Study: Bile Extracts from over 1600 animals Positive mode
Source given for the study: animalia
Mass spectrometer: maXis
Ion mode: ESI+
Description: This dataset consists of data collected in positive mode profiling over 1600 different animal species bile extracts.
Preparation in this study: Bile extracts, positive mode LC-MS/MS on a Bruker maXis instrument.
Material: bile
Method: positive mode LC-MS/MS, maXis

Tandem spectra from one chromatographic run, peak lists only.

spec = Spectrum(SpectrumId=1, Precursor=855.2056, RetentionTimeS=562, ions=[(855.209,999),(853.577,13),(852.606,22),(851.673,11),(851.609,9),(824.583,10),(796.527,10),(793.545,16),(737.467,10),(725.519,11),(671.526,13),(669.554,24),(564.350,11),(560.502,25),(542.502,9),(510.264,10),(430.086,14),(430.037,11),(429.088,11),(374.060,9),(373.102,10),(373.073,15),(371.077,11),(362.027,12),(360.031,18),(359.033,17),(358.065,15),(357.063,30),(355.064,40),(319.223,10),(299.064,22),(297.121,9),(285.011,10),(271.253,10),(223.066,18),(184.075,17)])

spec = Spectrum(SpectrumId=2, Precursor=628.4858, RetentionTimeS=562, ions=[(626.485,23),(625.481,21),(562.507,54),(561.500,372),(560.498,999),(349.228,25),(347.213,23),(319.220,29)])

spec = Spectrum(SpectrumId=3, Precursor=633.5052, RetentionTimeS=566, ions=[(633.507,999),(631.500,191),(630.482,42),(630.438,27),(563.490,50),(563.435,18),(562.511,133),(562.463,47),(561.506,31),(560.483,15),(480.372,16),(436.372,19),(377.264,16),(363.251,33),(355.219,21),(353.197,18),(351.250,88),(350.234,60),(349.232,185),(347.219,36),(339.231,17),(337.234,17),(333.235,19),(331.224,34),(277.141,24),(250.152,16),(249.147,20),(249.122,18),(235.129,26),(226.949,16),(223.137,44),(209.119,16),(209.079,40),(195.099,26),(193.081,19),(135.082,16)])

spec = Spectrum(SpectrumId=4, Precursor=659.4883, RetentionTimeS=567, ions=[(657.508,283),(657.421,52),(656.549,28),(373.224,42),(365.239,25),(351.249,30),(349.230,52),(333.231,35),(317.196,27),(305.160,32),(291.154,29),(279.149,37),(278.144,129),(277.138,999),(251.122,86),(235.129,26),(233.141,35),(221.113,137),(209.114,28)])

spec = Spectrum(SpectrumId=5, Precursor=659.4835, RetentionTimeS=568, ions=[(657.505,428),(656.558,24),(656.491,30),(376.256,24),(373.233,45),(351.237,32),(350.238,23),(349.230,34),(333.235,29),(317.208,77),(305.170,40),(291.151,26),(279.142,22),(278.144,148),(277.139,999),(265.141,34),(263.128,30),(251.122,63),(249.145,28),(237.145,20),(235.128,49),(233.150,99),(222.118,36),(221.114,139),(209.114,35),(205.123,27),(195.096,22),(193.123,26),(183.059,28)])

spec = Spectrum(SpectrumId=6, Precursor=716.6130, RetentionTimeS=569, ions=[(716.615,999),(714.602,103),(714.552,92),(713.540,81),(713.494,53),(713.447,48),(646.498,60),(645.504,130),(615.530,38),(587.517,54),(586.535,72),(561.490,59),(560.494,107),(531.393,52),(513.434,45),(510.286,51),(510.217,40),(431.318,40),(416.366,43),(416.339,47),(407.207,43),(406.274,63),(405.295,49),(365.209,42),(351.250,60),(349.230,45),(331.190,59),(323.146,49),(318.237,44),(317.244,77),(277.177,42),(264.130,47),(220.166,77),(193.160,50),(184.072,59),(95.087,46)])

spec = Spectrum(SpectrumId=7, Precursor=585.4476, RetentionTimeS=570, ions=[(585.449,999),(583.489,71),(583.432,168),(582.571,62),(582.520,102),(582.481,121),(433.281,64),(334.242,151),(333.233,411),(331.223,213),(330.205,154),(329.202,524),(329.109,75),(305.210,241),(293.201,152),(291.136,75),(277.267,338),(260.133,64),(251.214,108),(215.076,65),(183.136,62),(109.072,65),(97.072,63)])

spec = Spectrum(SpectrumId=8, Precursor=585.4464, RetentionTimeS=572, ions=[(585.443,999),(583.500,182),(583.465,173),(582.549,90),(582.509,79),(582.481,67),(530.389,59),(517.434,57),(389.337,59),(333.238,204),(331.219,97),(329.209,332),(329.165,145),(322.229,79),(305.192,118),(304.217,119),(284.293,58),(278.271,70),(277.256,318),(264.257,84),(260.133,63),(244.987,60),(229.143,87),(226.949,69),(176.074,79),(142.938,68),(139.038,80),(135.015,85),(121.102,64)])

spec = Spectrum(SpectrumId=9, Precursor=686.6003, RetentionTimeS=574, ions=[(686.600,742),(684.586,999),(684.362,29),(683.529,29),(563.498,26),(562.507,62),(561.512,22),(560.501,51)])

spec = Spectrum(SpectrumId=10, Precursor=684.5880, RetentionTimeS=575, ions=[(684.589,999),(682.556,17),(682.505,25),(682.449,13),(681.532,28),(667.547,14),(666.574,20),(666.536,15),(666.505,13),(617.492,20),(615.491,24),(562.524,49),(562.495,40),(562.451,14),(561.510,11),(560.499,56),(560.449,11),(557.435,12),(528.497,11),(401.249,13),(399.252,14),(390.301,45),(381.250,12),(379.250,11),(378.240,21),(375.264,11),(373.219,13),(345.211,28),(333.236,23),(319.190,12),(277.141,12),(271.164,12),(263.231,11),(226.927,14),(216.921,10),(164.919,15)])

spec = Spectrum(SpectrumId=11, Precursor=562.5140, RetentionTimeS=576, ions=[(562.514,999),(560.498,377),(560.372,16),(560.267,28),(559.469,46),(559.364,13),(508.328,14),(495.275,13),(494.288,49),(494.235,15),(322.211,21),(287.167,14),(282.278,25),(281.285,15),(265.254,15),(264.264,24),(264.244,28),(262.250,25),(251.246,34),(235.129,27),(226.956,16),(218.933,16),(201.176,18),(178.982,12),(142.938,16),(139.083,14)])

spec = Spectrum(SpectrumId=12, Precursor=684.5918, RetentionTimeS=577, ions=[(684.584,999),(682.535,63),(682.484,50),(681.536,50),(651.546,28),(620.493,28),(615.498,44),(613.486,26),(585.460,31),(573.344,23),(562.523,149),(561.482,32),(560.498,67),(549.412,50),(528.505,24),(451.433,28),(399.268,23),(393.265,33),(391.299,83),(391.237,23),(390.293,318),(373.246,38),(344.251,24),(344.205,23),(332.230,29),(331.227,33),(221.126,30),(216.924,87),(135.002,77)])

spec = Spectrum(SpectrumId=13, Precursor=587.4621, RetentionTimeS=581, ions=[(587.459,840),(585.445,200),(585.354,23),(584.505,20),(529.389,45),(333.243,29),(333.160,22),(332.225,142),(331.222,999),(331.121,20),(209.120,38),(209.101,42),(158.965,20),(139.112,23),(119.084,24)])

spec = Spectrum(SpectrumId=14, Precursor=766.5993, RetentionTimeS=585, ions=[(457.339,62),(456.346,155),(335.244,32),(334.241,165),(333.238,999)])

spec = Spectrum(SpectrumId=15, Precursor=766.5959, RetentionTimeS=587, ions=[(766.604,45),(700.612,27),(494.291,32),(457.338,65),(456.344,114),(456.288,28),(335.252,22),(334.243,212),(333.238,999),(319.206,21),(226.950,150),(218.909,24),(216.930,23),(184.069,38),(158.965,46)])

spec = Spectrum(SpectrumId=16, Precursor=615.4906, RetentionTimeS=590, ions=[(615.492,999),(613.568,34),(613.480,380),(510.266,67),(420.991,76),(418.988,36),(358.062,92),(357.056,147),(356.069,75),(355.069,139),(335.250,42),(334.241,139),(334.201,41),(333.237,848),(332.221,37),(331.224,434),(330.200,38),(329.206,40),(321.231,38),(305.003,54),(301.059,79),(300.050,93),(299.055,50),(287.004,129),(286.003,37),(285.011,79),(241.090,148),(239.099,114),(226.951,69),(226.042,34),(216.918,42),(207.007,37),(169.051,49),(167.054,68),(158.967,38),(149.022,58)])

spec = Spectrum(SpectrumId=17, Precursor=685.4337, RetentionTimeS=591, ions=[(685.434,999)])

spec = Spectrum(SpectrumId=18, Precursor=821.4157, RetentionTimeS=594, ions=[(819.240,55),(766.533,48),(765.501,241),(764.478,55),(763.486,59),(687.439,119),(687.389,73),(687.352,41),(686.607,94),(686.538,60),(686.442,453),(685.435,999),(685.287,47),(642.506,132),(641.519,271),(640.502,81),(640.416,39),(639.630,54),(639.496,140),(639.380,44),(638.605,110),(620.607,49),(588.562,45),(421.232,51),(341.302,44),(283.249,55),(282.276,73),(282.184,36),(270.990,38),(265.142,51),(264.263,62),(226.954,55),(184.068,309),(158.962,48),(153.141,46),(98.064,36)])

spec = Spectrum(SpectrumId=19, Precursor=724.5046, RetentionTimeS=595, ions=[(687.441,51),(686.437,356),(685.432,999),(589.532,80),(588.529,234)])

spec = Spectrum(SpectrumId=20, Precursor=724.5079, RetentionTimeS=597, ions=[(709.599,23),(708.593,42),(687.441,53),(686.439,392),(685.435,999),(666.478,23),(590.535,48),(589.535,250),(588.531,555),(542.497,36),(398.341,50)])

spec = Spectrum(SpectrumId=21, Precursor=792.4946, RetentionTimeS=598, ions=[(790.590,22),(789.487,27),(772.537,23),(726.572,67),(726.513,45),(726.476,29),(725.536,94),(667.466,33),(666.481,62),(666.437,49),(626.489,24),(590.521,27),(589.534,204),(589.473,28),(589.405,29),(588.526,340),(588.435,68),(565.398,26),(543.476,62),(542.486,106),(505.339,32),(435.272,23),(407.207,24),(365.224,23),(333.221,53),(227.968,32),(226.950,827),(185.076,117),(184.072,256),(173.117,29),(159.969,49),(158.964,999),(146.982,40),(125.004,23)])

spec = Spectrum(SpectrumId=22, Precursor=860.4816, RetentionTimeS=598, ions=[(667.484,25),(666.481,58),(590.525,21),(589.534,58),(589.478,26),(588.531,128),(588.463,23),(543.491,33),(542.492,39),(294.940,72),(227.953,30),(226.951,999),(158.963,403)])

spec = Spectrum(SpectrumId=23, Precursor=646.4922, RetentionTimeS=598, ions=[(644.535,179),(644.465,93),(643.550,202),(643.499,139),(590.487,82),(589.535,282),(588.528,999),(577.469,118),(577.363,68),(576.524,135),(511.290,104),(510.272,385),(366.263,75),(364.247,103),(363.242,197),(358.264,60),(351.240,103),(351.182,58),(335.255,136),(334.238,88),(333.238,94),(331.222,72),(320.235,74),(311.315,64),(265.258,61),(264.267,88),(260.238,114),(249.139,179),(235.112,96),(222.106,64),(221.110,172),(209.113,160),(153.023,63),(139.036,84),(126.094,60),(97.103,65)])

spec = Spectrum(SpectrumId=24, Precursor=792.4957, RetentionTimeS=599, ions=[(789.636,40),(737.455,31),(726.565,41),(725.550,94),(722.599,37),(667.480,79),(667.440,52),(666.485,156),(666.406,38),(653.325,45),(590.511,73),(589.535,199),(589.226,42),(588.526,353),(588.448,56),(543.491,41),(542.492,189),(420.895,39),(380.285,30),(331.219,38),(325.216,30),(317.254,35),(226.949,940),(226.084,33),(224.084,31),(185.074,39),(184.971,33),(184.071,503),(178.170,30),(161.026,40),(160.969,54),(158.964,999),(146.980,69),(136.037,30),(135.065,29),(128.134,34)])

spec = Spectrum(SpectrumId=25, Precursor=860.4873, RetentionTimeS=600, ions=[(726.543,38),(725.554,63),(666.490,41),(589.539,65),(588.531,124),(588.461,32),(542.478,43),(294.938,72),(227.959,28),(226.953,999),(198.127,22),(158.964,299)])

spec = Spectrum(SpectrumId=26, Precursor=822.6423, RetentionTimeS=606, ions=[(822.642,999),(819.622,48),(819.565,31),(766.530,127),(766.485,59),(765.504,168),(765.433,48),(764.498,63),(763.497,44),(643.512,37),(642.525,129),(642.491,132),(641.509,334),(641.448,85),(640.610,52),(640.503,70),(639.486,96),(588.497,37),(510.383,30),(508.937,30),(422.247,29),(421.226,48),(420.875,33),(318.306,30),(301.125,31),(285.258,34),(266.145,29),(264.266,38),(226.949,138),(218.924,39),(216.922,40),(207.087,30),(184.077,169),(158.960,68),(146.986,55),(131.064,29)])

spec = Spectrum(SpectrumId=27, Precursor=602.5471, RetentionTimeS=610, ions=[(602.541,999),(600.522,64),(599.507,48),(396.894,42),(334.249,31),(234.075,45),(233.072,101),(220.196,27),(217.084,29),(200.949,28),(192.911,28),(164.912,30),(135.003,78),(105.069,30)])

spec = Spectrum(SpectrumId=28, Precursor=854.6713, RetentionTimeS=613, ions=[(854.670,999),(850.667,30),(784.547,32),(720.565,55),(720.534,47),(719.561,90),(700.462,29),(678.551,24),(669.553,45),(668.482,25),(666.459,29),(655.768,26),(641.510,27),(603.522,29),(601.480,34),(511.298,25),(510.291,33),(422.880,29),(404.893,31),(336.922,39),(270.987,27),(270.964,32),(261.094,26),(226.948,49),(218.926,55),(216.921,62),(216.894,25),(200.957,30),(158.963,39)])

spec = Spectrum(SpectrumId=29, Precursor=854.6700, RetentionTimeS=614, ions=[(854.674,999),(852.585,38),(796.533,27),(793.488,26),(784.511,26),(720.551,55),(720.510,41),(720.470,30),(719.558,115),(719.485,32),(718.607,40),(718.524,37),(669.547,27),(668.543,25),(666.516,25),(658.596,31),(605.269,25),(574.502,28),(512.263,25),(511.275,36),(502.308,29),(501.356,24),(494.317,26),(364.027,24),(351.208,28),(329.231,31),(321.241,50),(265.135,24),(226.943,98),(216.916,26),(200.955,35),(175.961,25),(148.942,32)])

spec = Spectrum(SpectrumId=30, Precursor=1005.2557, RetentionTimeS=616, ions=[(1005.252,999),(1003.583,44),(1003.243,797),(1003.089,71),(1003.026,121),(1002.866,64),(810.567,47),(806.646,71),(725.558,52),(641.506,53),(577.406,53),(570.481,51),(437.197,49),(433.204,47),(396.915,57),(375.091,47),(365.243,51),(362.935,67),(362.902,53),(359.068,53),(355.061,72),(349.223,57),(333.237,51),(326.897,61),(319.273,45),(297.077,57),(294.926,77),(281.139,52),(270.966,58),(263.123,59),(226.949,661),(218.917,44),(216.929,153),(158.965,64)])

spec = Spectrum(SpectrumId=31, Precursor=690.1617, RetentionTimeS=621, ions=[(690.157,999),(688.567,206),(688.520,110),(687.638,77),(687.567,128),(687.520,122),(686.597,139),(686.537,77),(686.458,137),(620.519,147),(619.523,134),(618.519,130),(494.305,81),(433.077,119),(432.086,147),(431.087,101),(411.285,116),(361.014,134),(360.019,97),(359.992,108),(359.031,122),(358.077,93),(357.068,71),(301.064,83),(288.013,79),(287.002,85),(285.013,69),(269.005,71),(226.951,307),(225.039,107),(216.929,308),(216.910,147),(200.946,80),(184.069,125),(167.054,130),(158.965,155)])

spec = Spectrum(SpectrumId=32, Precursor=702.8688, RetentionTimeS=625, ions=[(567.454,25),(362.932,42),(319.245,22),(294.941,25),(226.953,456),(185.076,53),(184.072,999),(158.964,152)])

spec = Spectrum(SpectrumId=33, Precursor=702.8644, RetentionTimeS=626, ions=[(700.610,51),(430.906,21),(362.940,32),(317.203,26),(294.935,51),(227.961,28),(226.952,645),(200.948,25),(186.070,23),(185.074,85),(184.074,999),(158.966,129),(149.022,21),(134.998,20),(124.998,23)])

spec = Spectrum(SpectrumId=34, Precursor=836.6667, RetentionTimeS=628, ions=[(836.666,978),(834.509,67),(766.516,49),(739.457,49),(701.644,60),(701.533,86),(633.456,57),(632.523,61),(630.273,90),(630.229,75),(510.291,65),(498.892,131),(494.291,145),(484.297,53),(482.080,49),(430.910,389),(428.282,49),(383.035,49),(381.297,61),(362.927,477),(362.873,55),(361.941,52),(358.943,52),(344.188,49),(328.955,59),(318.302,75),(294.934,194),(270.976,57),(226.950,999),(226.897,105),(216.928,57),(158.964,174)])

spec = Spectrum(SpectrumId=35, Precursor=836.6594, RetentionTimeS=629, ions=[(836.667,716),(834.634,36),(834.460,38),(833.682,41),(781.515,36),(766.608,45),(704.628,47),(704.548,66),(702.588,33),(701.551,68),(653.553,46),(630.249,31),(618.516,36),(569.437,36),(528.414,35),(510.284,43),(510.216,52),(495.273,33),(494.309,41),(494.269,56),(470.318,33),(430.920,172),(421.212,35),(362.931,235),(336.899,43),(312.035,33),(294.937,77),(293.975,32),(282.276,40),(270.956,31),(226.952,999),(216.917,49),(184.074,68),(175.123,36),(158.967,107),(109.102,40)])

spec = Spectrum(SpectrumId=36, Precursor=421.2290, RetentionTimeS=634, ions=[(421.227,999),(322.151,157),(322.123,63),(321.141,821),(226.952,63),(222.053,98),(221.053,524),(215.032,51),(203.045,298),(184.893,49),(176.065,49),(160.038,49),(158.963,107),(149.013,55),(146.981,539),(141.095,100)])

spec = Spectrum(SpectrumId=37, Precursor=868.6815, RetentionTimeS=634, ions=[(868.678,999),(721.504,31),(683.599,31),(600.865,35),(441.299,37),(430.916,40),(396.911,31),(392.896,31),(362.929,63),(352.901,29),(336.928,42),(326.951,37),(311.301,33),(294.943,36),(270.978,31),(256.964,43),(226.950,251),(226.906,46),(216.924,105),(208.890,30),(200.930,39),(184.074,39),(158.965,76)])

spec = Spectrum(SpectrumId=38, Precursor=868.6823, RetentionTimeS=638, ions=[(868.683,999),(865.523,18),(799.582,18),(669.560,27),(667.508,22),(662.264,16),(616.537,27),(559.256,15),(510.274,18),(441.301,15),(336.920,22),(325.022,21),(294.937,18),(273.230,16),(270.982,17),(226.951,80),(158.964,26),(135.001,19),(105.076,17)])

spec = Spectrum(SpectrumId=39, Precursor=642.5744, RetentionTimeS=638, ions=[(642.574,999),(639.618,59),(510.295,151),(510.244,87),(311.253,49),(301.099,44),(287.148,42),(282.280,125),(264.271,317),(158.955,42),(132.988,48),(101.057,49)])

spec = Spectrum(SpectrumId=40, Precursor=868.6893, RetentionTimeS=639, ions=[(868.688,999),(735.561,18),(733.573,18),(668.601,46),(617.559,21),(616.562,17),(616.477,21),(465.230,18),(447.197,15),(441.293,16),(341.279,15),(261.150,20),(226.949,99),(216.920,23),(206.896,23),(158.959,31),(146.983,39),(134.999,19)])
